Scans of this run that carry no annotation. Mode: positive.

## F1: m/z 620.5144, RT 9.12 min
[272.9371,4] | [297.1485,3] | [300.1716,2] | [339.0195,2] | [525.2150,14] | [525.2292,3] | [537.2594,2] | [555.2567,7] | [564.4528,4] | [602.4919,3] | [620.5165,100]

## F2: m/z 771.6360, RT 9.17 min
[59.0638,6] | [325.2135,11] | [343.2260,18] | [369.3513,5] | [385.2191,2] | [478.2057,3] | [706.4523,8] | [709.3553,2] | [711.4382,2] | [711.5699,100] | [711.6363,4] | [712.5656,5] | [713.5607,2] | [713.5778,14] | [730.4457,3] | [736.5209,2] | [754.5182,5] | [771.6336,87]

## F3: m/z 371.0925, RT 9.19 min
[88.9385,1] | [114.9523,2] | [116.9682,52] | [118.9843,2] | [134.9779,6] | [147.1180,2] | [152.9894,2] | [159.0137,3] | [161.0325,2] | [184.8558,5] | [192.8988,1] | [195.0356,100] | [250.9692,3] | [252.9571,2] | [266.9983,11] | [268.9501,10] | [281.0561,2] | [295.0082,3] | [310.9989,11] | [329.0075,28] | [353.0456,8] | [355.0693,12]

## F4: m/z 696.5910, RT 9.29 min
[85.1044,2] | [95.0897,1] | [133.0997,2] | [137.1407,2] | [147.1176,2] | [161.1479,3] | [205.1939,3] | [293.2143,5] | [311.2206,9] | [311.2644,3] | [313.2853,7] | [339.2933,15] | [369.3503,59] | [397.3676,11] | [397.3885,1] | [579.5356,11] | [581.5457,100] | [636.1885,2] | [661.6130,34] | [679.5738,2] | [679.6226,11] | [696.5983,71]

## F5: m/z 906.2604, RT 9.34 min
[147.0663,1] | [207.0320,1] | [221.0847,3] | [266.9994,1] | [281.0511,4] | [295.1021,1] | [341.0191,5] | [355.0710,15] | [400.9822,1] | [415.0364,2] | [429.0888,20] | [489.0498,1] | [503.1063,2] | [577.1345,1] | [651.1407,1] | [889.2345,1] | [889.2690,1] | [903.3715,1] | [903.4214,1] | [906.2600,100]

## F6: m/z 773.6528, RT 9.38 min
[59.0673,7] | [184.0743,4] | [361.2820,7] | [452.4474,1] | [671.6138,2] | [688.5907,11] | [713.5469,5] | [731.5869,2] | [755.5958,4] | [755.6946,2] | [773.6605,100]

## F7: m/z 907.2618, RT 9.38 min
[147.0824,1] | [207.0315,1] | [207.0487,1] | [221.0804,3] | [222.0932,1] | [281.0545,2] | [282.0524,1] | [295.0926,1] | [341.0169,5] | [342.0206,3] | [355.0715,5] | [356.0661,3] | [429.0878,12] | [430.0899,11] | [504.1093,2] | [578.1270,3] | [605.5352,2] | [881.7540,9] | [890.2186,1] | [907.2615,100]

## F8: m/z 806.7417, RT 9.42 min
[184.0721,20] | [212.0092,1] | [264.2683,15] | [280.2651,1] | [502.4952,16] | [577.5092,1] | [601.5308,2] | [623.4899,2] | [721.4729,5] | [743.4588,3] | [743.4864,3] | [746.5247,1] | [746.6273,4] | [746.6414,2] | [747.4736,3] | [747.5208,2] | [771.6588,7] | [788.6191,1] | [788.6585,3] | [788.6899,2] | [804.0156,2] | [806.7382,100]

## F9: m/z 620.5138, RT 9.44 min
[272.9545,3] | [284.9740,5] | [525.2270,6] | [548.4233,3] | [555.2628,12] | [563.4448,5] | [564.4506,23] | [618.5133,2] | [618.5607,9] | [620.5197,100]

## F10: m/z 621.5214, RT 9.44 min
[149.0952,1] | [151.0751,10] | [177.0938,3] | [191.1081,5] | [205.1240,4] | [243.1001,2] | [297.1477,4] | [299.1625,8] | [355.2301,2] | [397.3406,4] | [415.3585,15] | [416.3643,8] | [509.1831,2] | [526.2115,1] | [538.2582,1] | [565.4506,2] | [591.3869,4] | [603.4542,1] | [621.5234,100]

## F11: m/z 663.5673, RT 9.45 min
[133.1046,3] | [161.1425,10] | [215.1781,8] | [277.2163,21] | [295.2254,32] | [369.3509,87] | [439.2008,31] | [495.2621,45] | [495.2865,14] | [551.3309,67] | [607.3920,100] | [663.5686,68]

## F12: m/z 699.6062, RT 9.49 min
[120.9722,2] | [123.1181,2] | [135.1157,3] | [147.1152,6] | [161.1332,4] | [175.1528,1] | [175.1724,2] | [197.0826,3] | [203.1881,1] | [229.1927,2] | [243.2080,3] | [287.2664,1] | [299.2803,2] | [303.2292,8] | [303.2515,2] | [327.3112,1] | [395.3715,3] | [397.3846,56] | [579.5325,30] | [601.5231,41] | [697.2958,4] | [699.6088,100]

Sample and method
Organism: Rattus norvegicus
This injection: material: plasma; method: QTOF positive mode
Title: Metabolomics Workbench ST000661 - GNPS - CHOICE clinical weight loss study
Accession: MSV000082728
